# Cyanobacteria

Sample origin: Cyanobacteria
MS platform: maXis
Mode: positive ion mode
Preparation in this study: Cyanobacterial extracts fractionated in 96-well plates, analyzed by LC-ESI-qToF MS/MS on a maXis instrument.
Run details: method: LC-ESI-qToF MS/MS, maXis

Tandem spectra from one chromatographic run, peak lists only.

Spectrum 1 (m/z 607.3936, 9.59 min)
<peaks>
[104.1042,4480]
[133.0950,3521]
[162.9408,3600]
[211.2385,4239]
[223.1524,3760]
[226.9460,10000]
[292.2194,4719]
[323.1705,4000]
[327.8711,3600]
[336.9222,3681]
[338.3546,3841]
[355.1802,4320]
[358.2589,3600]
[373.3018,3919]
[407.4715,4000]
[422.2966,3760]
[425.4437,4239]
[426.3162,3919]
[447.2582,7118]
[460.2366,3841]
[461.2257,5921]
[488.7635,3919]
[533.2503,7600]
[533.3103,3841]
[534.2534,9361]
[535.2736,7758]
[575.2604,3841]
[577.8651,3600]
[579.2966,4320]
[580.3019,4079]
[585.9214,3600]
[604.3968,4800]
[604.4321,5601]
[605.2542,5358]
[605.4177,8159]
[605.5533,3919]
</peaks>

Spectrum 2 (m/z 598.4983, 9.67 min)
<peaks>
[107.0868,3684]
[177.0509,4841]
[183.0329,4314]
[194.9338,4314]
[215.0757,5155]
[226.9518,4632]
[235.1267,3578]
[236.1311,6105]
[239.1195,4314]
[362.9258,4105]
[364.1472,4946]
[382.3183,3684]
[399.2835,3684]
[430.9110,5473]
[463.1841,5264]
[477.2625,4000]
[477.4582,4841]
[479.3388,3684]
[489.1804,4841]
[498.9086,4314]
[511.3172,3684]
[513.3084,4314]
[514.2332,4419]
[515.3035,4841]
[519.2236,3895]
[530.7246,4209]
[553.8517,4314]
[561.8102,5264]
[567.9741,3684]
[579.4489,4419]
[595.2857,8527]
[595.4899,3684]
[595.9083,5368]
[596.2921,4419]
[596.4663,4946]
[596.9177,10000]
</peaks>

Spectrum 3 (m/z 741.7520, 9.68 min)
<peaks>
[174.9411,516]
[185.8766,600]
[226.9558,572]
[242.9263,627]
[247.1261,572]
[276.2039,641]
[284.8612,586]
[285.2376,530]
[308.2671,600]
[313.2740,586]
[326.6958,586]
[337.8994,711]
[338.1555,572]
[349.2397,670]
[360.8919,725]
[382.3039,10000]
[382.8282,698]
[383.2022,627]
[383.3116,2203]
[384.3194,544]
[385.2303,502]
[431.9205,530]
[466.8968,753]
[502.9535,530]
[510.4129,544]
[517.7145,698]
[518.5707,670]
[525.2411,558]
[540.8857,725]
[552.3678,627]
[614.1229,516]
[634.3053,502]
[645.2764,516]
[727.3964,600]
[738.5614,544]
[739.4487,502]
</peaks>

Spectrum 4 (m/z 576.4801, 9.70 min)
<peaks>
[91.0019,3451]
[144.0683,4016]
[161.9851,2888]
[199.1295,3523]
[219.0632,3029]
[220.9260,3803]
[226.9469,1832]
[238.9035,2605]
[264.1258,3029]
[265.1586,2677]
[285.2369,2818]
[306.8910,3170]
[315.1961,2605]
[320.8681,2466]
[344.9707,2747]
[440.3447,2677]
[442.8626,4933]
[463.2901,2747]
[521.1607,2536]
[532.7152,2818]
[547.3492,3029]
[566.8964,2677]
[573.3965,2818]
[573.4426,7466]
[573.9174,3099]
[574.4025,3803]
[574.4518,10000]
[574.9574,2677]
</peaks>

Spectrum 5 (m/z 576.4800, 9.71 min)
<peaks>
[149.0951,2343]
[185.1090,2856]
[200.1334,2742]
[226.9482,3942]
[232.1227,2629]
[240.1787,2400]
[254.1393,2343]
[262.9205,2515]
[276.9314,2400]
[286.2394,2286]
[286.8728,2629]
[298.1775,3370]
[301.1751,2343]
[306.8924,3487]
[314.3379,2799]
[333.0717,3714]
[335.0725,2286]
[388.8636,2343]
[395.2242,2286]
[402.8019,2515]
[410.8590,2972]
[442.8635,3257]
[488.3430,2343]
[510.3531,2400]
[555.9036,2799]
[565.3922,2515]
[572.4305,2915]
[573.3820,4228]
[573.4400,10000]
[573.4904,4399]
[573.8422,2629]
[573.9094,3885]
[574.3513,2915]
[574.4441,4172]
[574.8522,2515]
[574.8934,4456]
</peaks>

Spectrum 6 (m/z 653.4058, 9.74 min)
<peaks>
[64.0945,3826]
[184.8953,3998]
[188.1491,4954]
[235.1225,3738]
[248.2251,3998]
[270.2815,3912]
[319.1628,3738]
[371.1619,3738]
[376.2243,4520]
[382.1230,4609]
[407.2185,3826]
[421.2387,6608]
[423.2645,4172]
[447.8994,3738]
[451.2134,4172]
[465.2285,4520]
[466.2347,7128]
[466.2683,4346]
[467.2341,5911]
[491.2221,4086]
[503.2460,5911]
[504.2519,5043]
[505.2451,3738]
[521.2884,4086]
[522.2521,4172]
[522.2855,5740]
[530.2241,5303]
[537.2455,5391]
[549.2814,10000]
[576.2677,4520]
[580.2689,3826]
[587.4188,4086]
[593.2756,5043]
[620.4069,4346]
[635.2791,5648]
[649.5293,4869]
</peaks>

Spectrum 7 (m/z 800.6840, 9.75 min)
<peaks>
[184.0924,2964]
[205.1143,2256]
[226.9489,2964]
[226.9784,1592]
[237.2177,1725]
[285.2384,1813]
[289.9253,1548]
[291.1330,2079]
[313.2699,1725]
[341.2895,2564]
[372.1778,1637]
[388.8483,1637]
[419.2367,1946]
[430.8573,2212]
[430.9240,1725]
[441.2853,1857]
[446.8763,1813]
[478.4059,1813]
[482.2621,1637]
[494.5620,1637]
[503.3544,1857]
[522.6070,1990]
[524.8105,2079]
[582.4174,1681]
[592.8098,1592]
[615.2716,1592]
[624.5129,10000]
[624.9065,1902]
[625.5243,4555]
[626.5046,1592]
[651.3770,1725]
[662.1650,1857]
[679.3871,1637]
[735.4856,1813]
[763.4698,1813]
[800.6814,2344]
</peaks>

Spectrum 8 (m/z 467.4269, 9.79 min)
<peaks>
[91.0515,2684]
[133.0826,2561]
[179.9819,3232]
[180.1849,3110]
[207.0696,2623]
[226.9465,6768]
[227.8289,3171]
[237.2157,2745]
[268.1176,3049]
[268.9166,2927]
[310.9436,2378]
[316.1030,2500]
[329.2126,2623]
[337.1726,2745]
[349.7914,2561]
[351.8492,2867]
[354.6773,3110]
[356.8773,2623]
[363.3624,2439]
[367.0939,2806]
[378.1820,2439]
[379.3092,2378]
[438.1487,2867]
[440.8400,2684]
[448.2678,2439]
[448.8158,2867]
[456.0212,2561]
[461.1700,3415]
[464.3598,2988]
[465.3205,2439]
[465.4745,4269]
[465.7958,2500]
[467.4281,10000]
</peaks>

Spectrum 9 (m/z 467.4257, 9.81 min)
<peaks>
[128.9588,4258]
[195.0703,4166]
[221.2228,4166]
[223.1988,3705]
[226.9501,10000]
[239.1076,4723]
[289.9263,4074]
[293.1752,3982]
[325.2087,3982]
[336.9244,3889]
[388.2925,4074]
[394.8580,3611]
[397.0244,3705]
[402.1249,4074]
[410.3445,4723]
[417.7845,3982]
[418.7126,3889]
[424.0238,4627]
[426.1536,3797]
[434.7718,4443]
[437.3949,3982]
[447.7281,3705]
[449.3341,3518]
[451.8099,3982]
[453.2918,3426]
[454.1779,4074]
[461.6569,3797]
[464.0634,3889]
[464.2719,4443]
[465.0696,6018]
[465.2108,3705]
[465.2476,4258]
[465.4021,4166]
[465.4719,7779]
</peaks>

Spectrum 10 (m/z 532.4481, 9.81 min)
<peaks>
[158.9727,4787]
[166.0950,4893]
[225.0970,4680]
[226.9437,3404]
[233.9802,4680]
[242.1425,4148]
[262.9507,4041]
[307.0422,4574]
[334.7717,3723]
[349.2068,4361]
[395.2220,4361]
[427.3831,6385]
[432.7406,4680]
[444.5163,3723]
[451.4419,3830]
[468.7961,3830]
[489.3258,8935]
[490.3260,3723]
[507.2595,4254]
[521.8674,4254]
[524.8224,3723]
[526.0588,3935]
[528.4262,3830]
[529.3719,7234]
[529.8840,10000]
[530.3931,6492]
[530.5166,4680]
[532.4434,3297]
</peaks>

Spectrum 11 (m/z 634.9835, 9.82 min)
<peaks>
[158.9622,5156]
[226.9488,10000]
[227.9621,1719]
[249.1456,1859]
[280.1581,1614]
[294.9569,1578]
[346.3635,1965]
[349.3146,1578]
[362.9229,3438]
[363.9313,2527]
[430.9000,3438]
[430.9220,2175]
[453.3130,1930]
[459.2160,2421]
[460.2126,1649]
[473.2310,1614]
[487.2506,1790]
[498.9105,1578]
[514.2307,2280]
[531.2399,3438]
[545.2636,2175]
[559.2690,6211]
[560.2679,4878]
[561.2702,2280]
[574.2609,1685]
[587.2643,3123]
[588.2614,2561]
[605.2702,2737]
[610.2482,1578]
[619.2983,3228]
[620.3065,3579]
[631.4314,2211]
[632.4242,1930]
[633.1583,3860]
[633.4241,1685]
[633.4750,1578]
</peaks>

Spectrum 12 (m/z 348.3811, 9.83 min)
<peaks>
[291.2665,6487]
[303.1693,7545]
[330.0651,10000]
[332.2745,6667]
[338.9911,9295]
</peaks>

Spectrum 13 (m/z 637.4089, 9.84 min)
<peaks>
[158.9607,885]
[226.9468,3137]
[362.9261,3740]
[422.2389,1152]
[430.9123,1461]
[459.2130,1193]
[460.2137,871]
[473.2295,925]
[474.2297,1005]
[477.2285,1019]
[486.2029,885]
[489.2213,938]
[498.8913,1139]
[505.2055,1260]
[513.2267,1501]
[515.2374,1126]
[516.2359,1032]
[531.2379,952]
[543.2654,885]
[545.2531,2038]
[559.2666,10000]
[560.2681,4811]
[563.3096,911]
[564.2643,1408]
[566.2780,1046]
[573.2452,1286]
[577.2805,1408]
[587.2623,4330]
[588.2618,2131]
[619.2889,9622]
[620.2887,5026]
[634.1484,2573]
[634.8792,1086]
[635.0818,952]
[635.1452,3700]
[635.4390,1166]
</peaks>

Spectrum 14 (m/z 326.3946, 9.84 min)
<peaks>
[113.0751,799]
[158.1527,1245]
[161.9799,817]
[162.9896,687]
[172.1691,650]
[218.1625,967]
[228.2272,650]
[237.2174,743]
[254.2471,817]
[256.2599,10000]
[257.2679,2081]
[258.2680,837]
[261.8855,1134]
[286.3066,687]
[294.7504,650]
[306.9361,799]
[321.2887,687]
[324.3340,743]
</peaks>

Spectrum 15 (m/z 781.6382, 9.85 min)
<peaks>
[158.9634,1490]
[163.0252,1295]
[163.1472,1457]
[192.0400,1780]
[226.9462,1424]
[285.2333,1683]
[285.2568,1490]
[288.9192,1295]
[301.0956,1716]
[304.8996,1554]
[326.3423,1392]
[346.2026,1748]
[356.3151,1327]
[358.2526,1295]
[368.3130,1392]
[402.1150,1295]
[425.1673,1975]
[430.4065,1360]
[430.8964,1490]
[439.1007,1521]
[469.2733,4111]
[470.2625,2007]
[512.2881,1910]
[519.3308,1295]
[541.3068,1327]
[572.8351,1457]
[582.8538,1586]
[593.4585,1360]
[602.3843,1424]
[650.8682,1554]
[652.3998,1327]
[653.2925,1392]
[653.3806,10000]
[654.3875,3335]
[715.9838,1683]
[718.4091,1813]
</peaks>

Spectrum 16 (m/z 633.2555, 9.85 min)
<peaks>
[158.9644,2581]
[226.9494,2581]
[239.1526,1720]
[304.1147,1226]
[305.1638,1161]
[359.7554,1118]
[362.9271,3635]
[368.2328,1161]
[400.7432,1290]
[414.4978,1355]
[416.4370,1097]
[430.9109,3032]
[431.9481,1075]
[451.4530,1290]
[453.4592,1075]
[455.1179,1290]
[460.2156,1484]
[465.3913,1226]
[473.2312,1053]
[477.2209,1462]
[498.9023,1183]
[499.2049,2559]
[500.2181,1183]
[513.2379,1053]
[541.2380,1226]
[545.2527,1377]
[546.2674,2172]
[559.2675,10000]
[560.2718,2861]
[563.4797,1097]
[573.2391,2817]
[587.2545,3784]
[598.8882,1118]
[605.2726,1548]
[619.2882,5225]
[620.2902,1290]
</peaks>

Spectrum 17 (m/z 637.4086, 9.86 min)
<peaks>
[117.0333,1233]
[158.9647,2445]
[225.0186,1191]
[226.9525,3354]
[238.1506,1169]
[362.9160,1992]
[407.2194,1385]
[422.2415,996]
[430.9164,2771]
[459.2206,1211]
[472.2256,1256]
[473.2322,2403]
[474.2499,1126]
[475.3548,996]
[485.2307,2879]
[486.2566,1536]
[504.2440,1406]
[514.2285,1017]
[515.2351,1580]
[516.2564,1104]
[519.2273,2035]
[531.2297,2099]
[532.2595,2099]
[546.2530,2142]
[549.2767,1385]
[559.2644,10000]
[560.2738,4003]
[561.2774,3376]
[572.9647,1147]
[587.2582,1840]
[588.2597,1883]
[619.2908,3895]
[620.2939,2403]
[621.2832,1256]
[635.1495,1385]
[635.3922,1017]
</peaks>

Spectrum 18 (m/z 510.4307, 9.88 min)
<peaks>
[144.0756,5768]
[149.1339,4618]
[158.9621,5386]
[189.8209,4618]
[232.1199,5000]
[256.2636,5256]
[276.1771,5768]
[279.1121,6285]
[304.8862,5130]
[306.8896,5642]
[308.8575,7179]
[310.8369,5256]
[312.2914,6029]
[336.8021,4744]
[367.3135,4488]
[372.1646,6285]
[375.1827,5000]
[421.8122,4618]
[426.7976,4744]
[442.8756,4874]
[450.8148,5642]
[467.3444,7821]
[468.3500,3848]
[473.3131,5512]
[486.8098,5898]
[487.7500,5000]
[499.3496,10000]
[499.8596,4874]
[507.4595,4874]
[508.3702,5512]
[508.5482,9236]
</peaks>

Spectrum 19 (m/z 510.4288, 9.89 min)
<peaks>
[163.9193,4300]
[173.0878,3509]
[177.1107,3597]
[188.0979,5264]
[196.1672,4564]
[212.9534,5264]
[226.9520,3685]
[261.1272,4125]
[264.1593,3597]
[269.1090,3597]
[306.8898,2368]
[313.2781,3333]
[343.8051,3421]
[372.8860,3333]
[373.1705,3685]
[373.7205,3159]
[409.2689,3159]
[437.2323,3773]
[444.8606,3333]
[467.3553,6319]
[468.3565,3333]
[470.3576,4212]
[499.3680,4037]
[507.4660,3421]
[507.4998,3509]
[508.3615,3071]
[508.4139,3159]
[508.4720,3333]
[508.5744,10000]
</peaks>

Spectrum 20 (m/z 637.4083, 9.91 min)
<peaks>
[97.1030,1333]
[158.9630,3412]
[166.1261,1227]
[211.0642,1280]
[226.9496,6558]
[242.1151,1440]
[268.1732,1440]
[283.0879,1253]
[288.9178,1280]
[334.1571,1493]
[359.2126,1253]
[362.9242,10000]
[363.9206,2132]
[385.8654,1280]
[386.9961,1307]
[423.2626,1307]
[430.9147,8373]
[460.2049,1253]
[477.2369,1307]
[486.2459,1333]
[498.9095,2746]
[499.3105,1307]
[557.2736,1413]
[559.2709,1947]
[587.2578,1893]
[588.2567,1440]
[599.4413,1626]
[619.2924,3493]
[620.2861,1733]
[624.1140,1413]
[628.4773,1253]
[633.4116,1253]
[634.1476,1466]
[634.3962,1840]
[635.1434,1653]
[635.5097,1867]
</peaks>

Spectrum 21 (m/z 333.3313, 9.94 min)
<peaks>
[117.1068,5171]
[121.9526,4710]
[128.9497,4826]
[131.0693,4826]
[165.1650,4710]
[166.8730,4710]
[177.0484,4597]
[193.0318,3563]
[220.9356,4710]
[224.8610,6089]
[226.9371,4710]
[237.7766,4137]
[248.8879,5860]
[252.8582,4826]
[253.0753,4942]
[264.9359,6437]
[266.8866,4942]
[278.2257,4253]
[299.1589,5287]
[311.2730,4021]
[322.1897,6895]
[329.2412,10000]
[330.2423,4021]
[331.1991,4597]
[331.2347,7700]
</peaks>

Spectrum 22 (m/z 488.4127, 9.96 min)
<peaks>
[158.9582,2560]
[188.0971,2622]
[226.9477,2622]
[232.1224,3048]
[235.1316,5181]
[285.2734,2378]
[293.2832,3048]
[322.7677,2744]
[325.2685,2987]
[330.0277,2500]
[330.8127,3048]
[332.2370,2622]
[340.2112,2926]
[341.3392,2682]
[342.7674,2622]
[351.1957,2682]
[352.9460,2682]
[376.3246,2744]
[407.3488,2500]
[409.3196,2378]
[419.2650,2316]
[420.7869,2316]
[450.8314,2438]
[455.3859,2622]
[477.3321,10000]
[477.3772,2438]
[477.8295,2378]
[478.3544,3475]
[479.2245,2500]
[485.3443,3718]
[486.4593,5364]
[486.4988,2682]
[486.8578,3902]
</peaks>

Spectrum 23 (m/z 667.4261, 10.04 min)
<peaks>
[147.0920,1809]
[158.9601,2696]
[161.1277,2057]
[226.9483,4611]
[351.1649,1809]
[386.1530,1737]
[421.2352,3583]
[422.2473,3121]
[430.9154,2341]
[448.2656,2766]
[449.2738,1702]
[451.2115,3440]
[464.1050,1986]
[466.2253,3226]
[477.2416,1951]
[489.2143,1737]
[492.2068,4538]
[493.1233,1809]
[503.2399,2199]
[509.4236,1986]
[521.2944,2022]
[522.2929,1774]
[550.2853,1774]
[551.2437,1702]
[551.2950,1774]
[551.7359,1737]
[565.2670,2022]
[566.2888,10000]
[575.2568,2376]
[576.2664,2589]
[593.2774,2057]
[621.2634,2412]
[624.3398,1737]
[649.3234,3264]
[650.3111,1879]
[664.4772,2341]
</peaks>

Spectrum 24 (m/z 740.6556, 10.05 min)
<peaks>
[120.9872,2620]
[135.0431,2513]
[160.0683,2085]
[163.1221,2085]
[200.9483,2085]
[204.9520,2193]
[213.1300,2460]
[213.1619,2460]
[226.9481,3156]
[286.2365,2085]
[299.0723,2085]
[306.8914,2085]
[320.8686,2513]
[329.2417,2674]
[339.2834,2513]
[345.2522,2513]
[351.2433,2353]
[363.9265,2620]
[366.8561,2407]
[371.1458,2139]
[428.1599,2513]
[428.3906,2620]
[430.9113,2299]
[470.3432,3048]
[506.2570,2193]
[527.3135,2193]
[561.4464,2460]
[564.4910,10000]
[565.4924,3048]
[649.7580,2353]
[697.6453,3102]
[712.1666,2139]
[723.4394,2888]
[737.1603,2139]
[737.4360,2139]
[738.4146,2353]
</peaks>

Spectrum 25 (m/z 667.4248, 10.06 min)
<peaks>
[158.9607,1693]
[226.9470,2567]
[362.9268,1635]
[422.2384,1635]
[423.2391,1187]
[430.9113,2744]
[450.2773,1284]
[451.2108,1323]
[461.1936,1206]
[465.2230,1790]
[466.2329,2976]
[478.2318,1303]
[492.2096,1790]
[493.2187,1323]
[503.2460,1770]
[504.2497,1265]
[521.2992,3132]
[522.2925,1615]
[537.2732,1265]
[547.2726,1148]
[549.2789,7588]
[550.2837,4319]
[551.2615,1848]
[565.2806,1635]
[566.2847,10000]
[567.2896,2277]
[568.2848,1226]
[575.2582,2879]
[576.2654,1265]
[576.2807,1226]
[577.2867,1751]
[593.2734,3483]
[594.2780,1926]
[649.3004,3852]
[650.3013,1245]
[664.4738,1966]
</peaks>

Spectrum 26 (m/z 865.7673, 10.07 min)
<peaks>
[59.0356,4930]
[158.9609,5477]
[167.1015,6437]
[226.9490,7809]
[227.9420,6573]
[285.1363,5477]
[298.9138,6437]
[315.1893,5203]
[331.2257,4930]
[362.9328,10000]
[363.0535,4930]
[388.8522,5477]
[390.8683,5754]
[466.5305,6302]
[476.3838,7533]
[503.2607,5477]
[521.4110,5889]
[522.8755,5618]
[559.2411,4930]
[579.2515,5889]
[583.2439,4930]
[584.2730,5068]
[595.2062,5477]
[611.4586,5203]
[617.1194,5477]
[660.7884,5342]
[663.8306,5068]
[695.4648,5203]
[702.8854,6849]
[720.4815,5068]
[752.6038,6985]
[762.4824,6166]
[770.8337,5477]
[796.7587,8764]
[837.4655,9176]
[863.5278,5203]
</peaks>

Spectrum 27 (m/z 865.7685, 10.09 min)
<peaks>
[158.9607,3762]
[226.9468,10000]
[242.1103,3304]
[243.1427,3671]
[245.1019,4130]
[299.2058,4130]
[320.8593,10000]
[321.8668,3304]
[324.0881,4956]
[353.2652,3578]
[361.8858,3671]
[386.8368,4039]
[388.8479,3397]
[424.9074,3762]
[430.9144,3213]
[463.3453,4221]
[486.2162,3397]
[491.2304,3213]
[523.1887,4130]
[529.4122,4130]
[531.3007,3487]
[566.8842,2936]
[574.2698,3397]
[611.4587,3213]
[612.4646,4495]
[637.4714,3397]
[652.4786,3762]
[715.4192,3671]
[721.1108,3855]
[729.7975,2845]
[756.7465,4588]
[775.5267,3487]
[794.3239,3213]
[837.4948,4130]
[853.4841,3397]
[855.1712,3671]
</peaks>

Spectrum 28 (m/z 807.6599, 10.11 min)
<peaks>
[146.1110,2775]
[201.0751,2694]
[226.9497,8124]
[301.0869,9309]
[302.0883,2938]
[313.2726,4407]
[360.1027,2653]
[362.9246,3469]
[373.1067,6487]
[375.0966,2938]
[377.2628,6613]
[385.1775,10000]
[392.0811,2694]
[430.9148,2653]
[443.1895,4733]
[457.2004,2857]
[471.2263,3469]
[497.3043,9388]
[498.3097,5345]
[507.3588,2694]
[542.2903,2653]
[556.3170,2816]
[569.3279,6366]
[570.3335,2857]
[583.3555,2938]
[597.3604,3061]
[639.3982,5020]
[640.4135,7386]
[641.4201,3550]
[645.4837,3307]
[669.4121,8038]
[670.4160,2857]
[672.4097,5428]
[673.4263,2816]
[789.5064,8854]
[790.5115,7060]
</peaks>

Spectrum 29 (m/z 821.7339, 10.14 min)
<peaks>
[149.0931,1575]
[158.9610,5076]
[216.9260,1732]
[226.9528,10000]
[251.1541,1850]
[260.2082,1614]
[294.9468,2007]
[331.0821,1575]
[358.2018,1732]
[362.9380,1850]
[366.9144,1732]
[395.7486,1693]
[399.2446,2165]
[402.2648,1693]
[430.9175,2912]
[438.1651,1575]
[480.2292,1614]
[492.1310,1850]
[494.5666,2007]
[522.3361,1732]
[524.5637,2086]
[570.8672,1654]
[605.4788,1575]
[638.8828,1811]
[666.8262,1614]
[684.7385,2283]
[686.4406,2046]
[702.8796,1575]
[750.3528,1575]
[751.3181,2126]
[761.8019,1654]
[770.0258,2990]
[776.0133,1850]
[776.3959,1732]
[788.7119,1693]
[819.6260,2205]
</peaks>

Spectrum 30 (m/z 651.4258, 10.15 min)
<peaks>
[158.9577,1666]
[200.1541,1871]
[226.9454,1802]
[235.1326,1871]
[242.9322,1937]
[306.9064,1700]
[350.2864,1700]
[421.2335,2414]
[459.2701,1871]
[460.2356,1700]
[461.1954,2482]
[461.2296,1802]
[474.2323,2108]
[476.2558,1836]
[477.2124,1734]
[499.2177,1802]
[500.2131,1734]
[503.2480,3095]
[514.2318,2006]
[517.2238,3742]
[549.2881,5101]
[549.3466,1700]
[550.2946,3264]
[559.2704,10000]
[560.2737,5816]
[561.2729,2380]
[577.2824,2482]
[578.2859,2040]
[579.2880,1903]
[587.2696,5507]
[588.2591,2211]
[605.2686,2142]
[622.2598,1836]
[633.3044,3672]
[634.3085,2753]
[649.4521,3706]
</peaks>
